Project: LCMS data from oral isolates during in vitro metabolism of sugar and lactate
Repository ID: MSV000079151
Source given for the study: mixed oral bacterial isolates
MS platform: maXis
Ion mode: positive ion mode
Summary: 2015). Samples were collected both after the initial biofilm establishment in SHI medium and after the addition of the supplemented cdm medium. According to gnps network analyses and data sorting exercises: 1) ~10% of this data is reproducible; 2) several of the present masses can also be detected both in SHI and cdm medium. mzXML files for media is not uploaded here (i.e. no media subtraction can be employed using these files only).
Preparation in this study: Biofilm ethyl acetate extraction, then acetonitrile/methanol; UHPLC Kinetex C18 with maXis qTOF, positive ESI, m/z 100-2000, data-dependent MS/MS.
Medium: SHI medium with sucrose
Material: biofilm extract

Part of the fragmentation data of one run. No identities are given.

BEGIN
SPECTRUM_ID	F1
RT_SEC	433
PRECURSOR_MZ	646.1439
#peak_mz;Relative
151.0064;117
196.0498;115
216.0776;160
245.0817;112
264.1731;108
306.0957;115
312.0892;112
381.2864;110
420.2172;122
468.2215;133
505.6173;110
614.2596;113
643.2323;130
644.0110;999
END

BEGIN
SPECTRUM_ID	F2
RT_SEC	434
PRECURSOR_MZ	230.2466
#peak_mz;Relative
89.1192;72
113.9671;103
117.0692;101
123.1314;72
153.0578;68
160.9682;95
171.0479;79
175.1092;87
181.8570;48
181.9509;87
212.2385;99
213.1836;106
230.2476;999
END

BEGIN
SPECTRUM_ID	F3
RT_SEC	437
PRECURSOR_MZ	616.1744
#peak_mz;Relative
154.0727;121
212.2379;121
219.0191;113
230.2483;999
231.2528;230
257.9356;119
409.1713;232
413.2699;121
521.0831;146
524.1112;162
557.1612;119
559.1401;183
605.9519;119
616.1740;673
END

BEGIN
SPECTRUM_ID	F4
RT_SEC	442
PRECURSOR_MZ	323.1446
#peak_mz;Relative
100.0034;150
107.0490;150
136.9334;124
139.0724;145
149.0141;141
159.1147;122
209.9597;141
250.0003;129
278.1852;122
280.9872;122
281.1339;137
310.0066;160
321.1046;219
323.1475;999
END

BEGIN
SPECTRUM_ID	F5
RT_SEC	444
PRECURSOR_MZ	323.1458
#peak_mz;Relative
171.0531;79
185.0637;82
187.9440;81
193.9567;79
195.0518;72
246.9858;98
251.1221;62
281.8976;65
285.2753;75
291.0658;65
295.8707;68
309.1707;71
321.2471;91
323.1459;999
END

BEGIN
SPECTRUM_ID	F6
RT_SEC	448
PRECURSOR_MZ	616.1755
#peak_mz;Relative
240.9654;139
243.9337;129
259.0893;116
333.9616;118
385.2790;122
393.9679;127
486.5093;122
499.1468;141
557.1620;353
558.1589;211
559.1425;245
559.2532;137
560.1430;283
616.1747;999
END

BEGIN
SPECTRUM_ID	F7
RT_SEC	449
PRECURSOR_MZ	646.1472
#peak_mz;Relative
159.0846;84
262.3021;100
269.1652;90
270.8997;75
298.0836;69
301.1286;88
379.1466;85
503.9913;81
558.1432;72
581.2345;119
590.1384;72
612.2361;72
644.0121;999
644.4071;103
END

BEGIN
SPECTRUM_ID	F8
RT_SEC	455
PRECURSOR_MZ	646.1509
#peak_mz;Relative
130.0461;104
256.9277;82
269.8505;105
309.1951;87
320.0973;93
371.2035;78
383.1804;85
396.1826;84
401.0284;84
417.2191;82
500.2319;79
545.1593;81
581.2242;124
644.0129;999
END

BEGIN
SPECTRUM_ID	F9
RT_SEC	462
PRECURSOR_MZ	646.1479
#peak_mz;Relative
178.0784;92
269.1262;70
328.9351;76
341.2410;77
342.1780;70
379.1275;85
392.7520;80
425.0599;70
427.9253;102
472.1223;72
497.0141;79
555.9338;72
565.2858;75
644.0124;999
END

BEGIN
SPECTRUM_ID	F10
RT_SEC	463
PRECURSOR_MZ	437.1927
#peak_mz;Relative
116.0091;128
132.8883;119
154.9622;112
172.9536;123
210.0404;121
215.0743;112
241.1568;112
273.7997;136
279.1343;106
315.9427;106
326.4017;112
366.1235;128
389.8420;112
437.1916;999
END

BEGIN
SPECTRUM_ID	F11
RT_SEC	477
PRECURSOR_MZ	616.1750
#peak_mz;Relative
48.0065;92
189.0439;87
202.7838;87
350.2076;103
361.2562;93
386.0874;90
413.9816;95
538.1600;105
557.1623;755
558.1694;584
559.1469;219
560.2025;105
614.1819;138
616.1770;999
END

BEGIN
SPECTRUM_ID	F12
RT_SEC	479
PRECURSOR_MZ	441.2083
#peak_mz;Relative
92.9330;106
115.0541;136
161.0363;120
164.9266;102
213.0705;98
251.1205;116
281.0139;98
299.1039;118
337.1616;155
381.8416;120
383.1518;108
436.9282;96
439.5332;120
441.2085;999
END

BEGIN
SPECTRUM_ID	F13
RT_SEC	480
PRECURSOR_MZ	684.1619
#peak_mz;Relative
257.9899;108
521.1389;328
539.1518;148
573.2631;121
579.1359;128
580.1489;144
594.1635;164
616.1782;115
626.1623;150
636.0229;126
636.1654;114
656.1685;999
657.1666;402
658.1594;254
END

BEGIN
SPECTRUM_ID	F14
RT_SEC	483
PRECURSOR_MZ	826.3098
#peak_mz;Relative
281.9676;60
410.2766;50
415.1752;49
438.1920;54
479.7761;49
557.1666;47
606.1718;59
614.1835;163
616.1761;999
616.2858;73
616.8237;67
617.1724;675
617.2451;89
618.1774;261
END

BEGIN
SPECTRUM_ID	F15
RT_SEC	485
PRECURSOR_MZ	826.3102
#peak_mz;Relative
437.1906;166
438.2252;71
557.1561;121
559.1719;67
580.2180;70
614.1738;147
616.0043;70
616.1747;999
616.2747;109
617.1763;734
618.1744;255
619.1956;65
619.6656;61
789.1767;66
END

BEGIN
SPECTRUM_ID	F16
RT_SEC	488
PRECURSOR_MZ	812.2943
#peak_mz;Relative
213.0559;87
216.1309;97
437.1870;166
438.1907;92
558.1620;89
603.3220;82
611.6558;71
616.1754;999
616.4388;91
617.1779;561
618.1799;70
619.1631;82
678.1626;70
747.0736;72
END

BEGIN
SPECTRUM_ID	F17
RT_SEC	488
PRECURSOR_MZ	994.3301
#peak_mz;Relative
184.0779;83
223.1065;75
364.1596;57
521.1329;51
529.6898;62
534.5872;53
557.1670;74
614.1766;146
615.1945;59
616.1743;999
617.1774;506
618.1779;190
621.0869;52
655.1240;56
END

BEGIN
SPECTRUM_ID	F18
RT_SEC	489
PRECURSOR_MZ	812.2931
#peak_mz;Relative
429.1266;62
521.1419;80
557.1631;160
614.1702;210
615.0824;69
615.1871;86
616.1743;999
616.2927;98
617.1775;323
617.7228;67
618.1781;143
634.1091;64
635.2059;76
654.1271;62
END

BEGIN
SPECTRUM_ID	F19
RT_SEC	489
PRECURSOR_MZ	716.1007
#peak_mz;Relative
524.1062;83
524.1628;122
525.1860;86
557.1603;99
572.1517;108
614.1593;267
616.1727;999
617.1796;557
618.1746;87
673.1469;220
674.1376;109
688.1046;207
691.1483;150
692.1395;120
END

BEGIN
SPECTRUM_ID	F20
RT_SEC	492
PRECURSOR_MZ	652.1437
#peak_mz;Relative
555.1644;239
556.1605;78
557.1625;187
576.1158;44
614.1785;999
615.1851;186
616.1761;687
617.1830;61
650.1417;112
652.1353;71
END

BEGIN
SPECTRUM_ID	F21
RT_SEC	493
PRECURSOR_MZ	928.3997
#peak_mz;Relative
245.0777;58
557.1517;78
572.1642;66
573.1934;63
614.1801;60
615.1738;198
615.2996;64
616.1758;999
616.2886;75
617.1790;478
618.1776;167
620.3770;59
674.6061;69
858.2224;60
END

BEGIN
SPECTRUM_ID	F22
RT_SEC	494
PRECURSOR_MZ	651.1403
#peak_mz;Relative
200.8719;112
252.0569;124
336.2213;126
377.9825;128
496.1470;153
555.1668;458
557.1552;151
603.1902;138
614.1779;999
615.7333;122
616.1763;448
635.1608;150
648.1482;126
649.1592;120
END

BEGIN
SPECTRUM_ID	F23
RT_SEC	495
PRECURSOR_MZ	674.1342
#peak_mz;Relative
521.1395;58
557.1599;253
558.1592;93
579.1360;45
614.1822;143
615.1862;74
616.1755;999
616.2589;49
617.1791;300
618.1821;105
656.1664;112
657.1669;90
672.1343;59
674.1348;179
END

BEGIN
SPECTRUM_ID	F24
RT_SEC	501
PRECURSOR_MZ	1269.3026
#peak_mz;Relative
449.7817;110
508.0068;108
570.2399;134
614.1778;182
615.1909;174
616.1729;999
616.7598;101
616.9079;116
617.1783;600
618.1962;165
737.1371;130
832.5839;105
1234.1230;101
1269.3024;163
END

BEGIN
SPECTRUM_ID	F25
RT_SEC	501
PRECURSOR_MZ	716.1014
#peak_mz;Relative
185.1097;144
239.2498;111
542.7301;112
557.1566;180
613.1514;111
614.1649;165
616.1758;999
616.2417;118
617.1727;431
618.1893;131
631.1643;139
684.2693;111
688.1136;116
691.1631;159
END

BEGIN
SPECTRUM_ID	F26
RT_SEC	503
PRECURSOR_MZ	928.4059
#peak_mz;Relative
309.2022;139
372.0966;102
466.5196;118
557.0638;108
557.1627;110
557.2609;131
571.1423;97
614.1795;151
616.1742;999
617.1816;354
617.2562;135
619.1825;110
634.1644;143
923.9707;102
END

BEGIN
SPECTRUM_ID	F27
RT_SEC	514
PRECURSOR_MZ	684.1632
#peak_mz;Relative
521.1362;298
522.1464;223
527.6882;125
539.1362;109
540.1124;117
579.1480;153
594.1574;125
616.1865;120
639.1637;126
647.1774;145
656.1681;999
656.2612;127
657.1732;681
684.1672;140
END

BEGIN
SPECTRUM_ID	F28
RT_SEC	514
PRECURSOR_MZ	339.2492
#peak_mz;Relative
58.9011;78
134.9911;80
180.9040;91
189.1204;122
213.1460;83
218.8868;103
225.7690;113
291.0354;83
301.2116;87
303.2332;82
328.8629;77
337.1089;85
337.2310;90
339.2500;999
END

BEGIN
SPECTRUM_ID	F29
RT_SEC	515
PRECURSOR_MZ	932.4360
#peak_mz;Relative
164.9292;82
312.1419;102
440.5215;95
587.2402;75
612.3152;75
614.1781;92
616.1776;999
617.1744;313
618.1747;254
671.6047;85
706.1248;72
794.1274;107
804.8571;79
842.3406;90
END

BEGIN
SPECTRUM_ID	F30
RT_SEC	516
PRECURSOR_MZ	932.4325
#peak_mz;Relative
224.1173;105
232.9093;95
341.1638;123
369.0353;95
417.0814;99
522.1500;93
570.7054;93
614.1798;97
616.1781;999
617.1771;524
617.2270;141
631.1624;107
785.8973;101
837.2308;105
END

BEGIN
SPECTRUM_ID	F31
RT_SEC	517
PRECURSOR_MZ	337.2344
#peak_mz;Relative
125.0935;100
132.0784;67
176.1049;65
185.1259;74
226.9203;71
229.1115;64
261.0641;62
265.0976;71
275.2555;67
287.9271;61
295.1872;61
317.1735;62
335.2144;68
337.2336;999
END

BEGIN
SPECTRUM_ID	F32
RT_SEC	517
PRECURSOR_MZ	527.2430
#peak_mz;Relative
129.8875;119
152.0536;121
195.0612;194
203.0698;95
209.0419;95
213.0675;99
264.2826;136
281.0972;110
299.1079;127
322.7774;104
392.1179;121
415.0782;93
423.1912;151
527.2437;999
END

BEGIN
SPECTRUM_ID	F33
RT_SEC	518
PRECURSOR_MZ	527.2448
#peak_mz;Relative
161.0766;110
173.1733;116
191.0471;136
195.0674;142
213.0721;199
240.0961;124
251.1264;250
279.1410;126
281.1036;120
299.1078;108
337.1605;163
379.0616;106
489.9003;128
527.2443;999
END

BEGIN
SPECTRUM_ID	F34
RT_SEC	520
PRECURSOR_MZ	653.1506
#peak_mz;Relative
555.1617;106
557.1605;226
614.1800;151
615.1772;80
616.1741;999
650.1311;48
651.1443;52
END

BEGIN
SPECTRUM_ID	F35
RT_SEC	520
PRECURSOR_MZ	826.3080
#peak_mz;Relative
205.0832;149
430.0332;138
571.1661;106
590.1467;111
615.1665;132
616.1718;999
617.1782;446
618.1777;153
657.1915;117
712.8120;104
724.0060;108
745.0814;130
767.3179;117
822.6281;104
END

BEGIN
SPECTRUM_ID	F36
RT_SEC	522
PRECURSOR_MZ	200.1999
#peak_mz;Relative
98.0136;121
102.0887;139
111.0427;91
115.9770;83
116.1033;108
123.1181;124
139.0396;99
158.1583;78
158.9794;83
159.9408;81
163.1494;101
182.9174;86
198.1276;111
200.2002;999
END

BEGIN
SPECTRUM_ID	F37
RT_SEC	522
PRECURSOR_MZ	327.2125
#peak_mz;Relative
115.0562;115
163.1494;134
176.0996;117
200.1681;152
225.9122;117
242.2601;108
243.0466;174
267.9631;141
276.0772;150
282.8496;110
285.2669;113
304.2897;129
325.2835;199
327.2141;999
END

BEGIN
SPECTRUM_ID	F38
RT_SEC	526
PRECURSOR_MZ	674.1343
#peak_mz;Relative
215.0365;144
314.2032;172
368.2910;158
521.1376;224
557.1660;243
563.2269;144
612.1724;146
616.1737;999
617.1754;415
626.9963;151
638.1461;217
656.1681;412
657.1607;356
674.1302;478
END

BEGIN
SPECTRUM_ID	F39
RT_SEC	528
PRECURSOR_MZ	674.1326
#peak_mz;Relative
134.9980;122
346.1829;107
347.0711;108
521.1402;176
557.1631;325
558.1655;120
579.1481;117
616.1731;999
617.1771;363
618.1874;120
656.1678;240
657.1680;128
672.1441;102
674.1326;448
END

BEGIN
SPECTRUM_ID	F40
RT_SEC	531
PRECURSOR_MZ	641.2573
#peak_mz;Relative
161.9785;385
295.1531;429
329.1477;377
341.1161;355
386.2240;392
387.1778;370
409.8381;407
430.1787;999
431.1717;363
510.2990;355
616.9673;422
622.0188;363
624.4406;422
638.4240;377
END

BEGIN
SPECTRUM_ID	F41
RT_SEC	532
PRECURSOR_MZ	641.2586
#peak_mz;Relative
180.9764;790
212.1314;939
246.9547;745
277.0990;999
430.1570;805
439.0042;731
525.0203;731
542.1562;731
551.0187;954
615.3046;745
619.1765;760
629.1786;790
631.1646;835
641.2574;820
END

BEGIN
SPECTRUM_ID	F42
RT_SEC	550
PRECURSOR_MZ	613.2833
#peak_mz;Relative
337.1604;50
498.1513;119
499.1505;64
555.1671;196
557.1624;999
558.1668;192
613.2812;86
END

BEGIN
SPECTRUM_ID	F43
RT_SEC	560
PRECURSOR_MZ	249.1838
#peak_mz;Relative
54.0808;160
105.0695;91
124.0861;104
125.0891;118
129.0756;120
165.1207;82
179.1065;70
193.1206;369
194.1174;80
197.7765;103
202.1644;99
203.8893;66
221.1602;91
249.1821;999
END

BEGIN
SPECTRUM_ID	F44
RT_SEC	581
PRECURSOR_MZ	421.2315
#peak_mz;Relative
146.9907;97
164.9164;77
203.0472;82
247.0703;99
289.0245;96
292.8083;120
305.1123;105
321.1368;81
322.1350;96
335.1107;86
339.9900;107
344.7974;79
419.2288;97
421.2327;999
END

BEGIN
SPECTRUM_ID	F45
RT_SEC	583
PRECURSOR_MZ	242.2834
#peak_mz;Relative
91.0531;103
183.1111;79
192.1284;36
208.9328;73
214.8792;65
217.1317;71
219.0751;74
225.0676;70
234.0666;76
239.0870;74
242.2842;999
END

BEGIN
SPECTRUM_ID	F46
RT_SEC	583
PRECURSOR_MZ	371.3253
#peak_mz;Relative
215.9908;161
246.8860;123
255.2927;152
263.2700;144
268.3038;136
269.2991;125
283.2143;129
285.0002;138
293.2869;134
310.3086;315
312.3224;252
331.2175;134
369.2492;131
371.3246;999
END

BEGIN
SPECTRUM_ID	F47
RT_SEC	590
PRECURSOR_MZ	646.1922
#peak_mz;Relative
160.0590;113
211.9663;109
227.1090;103
247.1702;117
294.2214;96
332.2130;96
362.9733;124
457.7125;103
478.9102;113
508.2712;103
589.1152;119
642.8892;101
644.0131;999
646.1878;155
END

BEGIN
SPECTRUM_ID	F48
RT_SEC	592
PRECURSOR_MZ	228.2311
#peak_mz;Relative
103.0296;88
116.9789;99
128.9491;87
143.0029;97
143.0814;92
145.9250;184
163.9528;100
164.9240;85
181.9523;174
186.9860;102
188.8335;88
194.9213;87
211.2088;92
228.2293;999
END

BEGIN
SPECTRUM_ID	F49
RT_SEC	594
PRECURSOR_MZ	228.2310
#peak_mz;Relative
59.9046;98
100.9319;129
115.9621;112
118.9631;148
125.0668;117
128.9512;104
145.9259;112
180.9227;104
181.0136;117
186.9515;102
187.9577;192
193.9263;121
203.9461;106
228.2312;999
END

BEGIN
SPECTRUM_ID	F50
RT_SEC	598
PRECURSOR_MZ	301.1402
#peak_mz;Relative
164.9087;102
183.1111;97
185.2044;110
193.1161;95
198.8907;93
203.0302;106
216.8506;120
237.1086;118
257.2402;91
284.1116;99
285.2821;110
299.1521;165
299.3481;110
301.1411;999
END

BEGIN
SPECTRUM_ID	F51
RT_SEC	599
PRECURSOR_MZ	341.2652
#peak_mz;Relative
138.1083;122
140.0917;107
157.1002;114
173.1079;122
184.0753;114
214.0466;107
239.1761;118
280.2348;137
289.8767;109
301.1411;799
302.1405;120
303.1398;114
339.2390;128
341.2653;999
END

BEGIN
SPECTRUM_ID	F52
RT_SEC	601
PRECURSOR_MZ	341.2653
#peak_mz;Relative
83.8840;98
104.9839;85
148.8280;94
149.0585;102
152.9989;85
156.1226;91
227.0821;99
300.1017;101
301.0874;93
301.1357;467
302.1368;96
302.1714;94
313.2210;91
341.2644;999
END

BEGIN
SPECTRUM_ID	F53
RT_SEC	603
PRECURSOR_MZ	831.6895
#peak_mz;Relative
184.0724;999
184.1038;108
185.0776;110
231.0957;102
310.2763;147
315.2719;139
316.2716;124
356.0685;124
410.0475;114
415.9698;126
520.9653;106
569.0541;106
670.6306;190
831.6976;163
END

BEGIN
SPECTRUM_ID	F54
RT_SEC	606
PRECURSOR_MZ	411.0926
#peak_mz;Relative
128.0724;91
131.0432;111
146.1003;99
167.0650;84
184.0699;124
219.0573;104
230.1055;89
258.1783;109
295.1872;87
297.1543;84
338.1779;91
353.1449;87
380.0878;114
411.0906;999
END

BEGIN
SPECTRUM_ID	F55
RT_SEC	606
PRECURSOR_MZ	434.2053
#peak_mz;Relative
124.0596;139
173.0713;162
208.1089;155
225.0347;160
254.8926;146
275.0906;141
344.1381;392
346.1432;143
366.9950;141
388.1797;139
397.7511;186
404.1603;306
405.1578;141
434.2070;999
END

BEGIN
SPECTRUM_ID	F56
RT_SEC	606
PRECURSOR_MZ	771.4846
#peak_mz;Relative
100.9479;105
191.1817;82
193.9263;109
232.1000;85
244.1294;86
248.2151;82
309.1917;88
522.7087;97
586.5031;89
598.8044;108
705.6228;103
767.5258;109
769.6375;92
771.4832;999
END

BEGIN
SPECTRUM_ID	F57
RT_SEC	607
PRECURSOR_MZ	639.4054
#peak_mz;Relative
150.9990;122
273.0536;111
291.2456;105
303.1293;105
326.6532;144
341.1197;112
360.2215;107
490.2391;103
543.2628;109
593.7756;109
599.6073;96
608.2000;94
637.4625;129
639.4064;999
END

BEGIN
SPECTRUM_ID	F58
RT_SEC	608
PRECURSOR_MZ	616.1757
#peak_mz;Relative
152.1003;40
244.9284;47
247.1972;50
270.0336;40
283.1674;43
498.1481;75
499.1509;76
518.1605;43
555.1691;91
557.1626;667
558.1601;283
559.1706;114
614.1732;106
616.1747;999
END

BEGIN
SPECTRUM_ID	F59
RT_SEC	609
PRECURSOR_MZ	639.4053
#peak_mz;Relative
127.0353;65
143.0339;83
184.0696;64
243.1211;63
271.1519;75
293.2370;77
365.2988;69
474.0983;63
481.2581;69
553.2960;100
567.3199;67
611.3613;70
637.4627;103
639.4050;999
END

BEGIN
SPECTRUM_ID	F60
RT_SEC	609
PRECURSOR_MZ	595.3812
#peak_mz;Relative
149.0197;88
183.1003;90
200.0951;88
241.0890;106
268.9078;118
296.2060;91
305.9531;94
312.1033;109
386.0210;101
455.3758;118
475.0986;91
509.2758;110
558.0356;118
595.3798;999
END
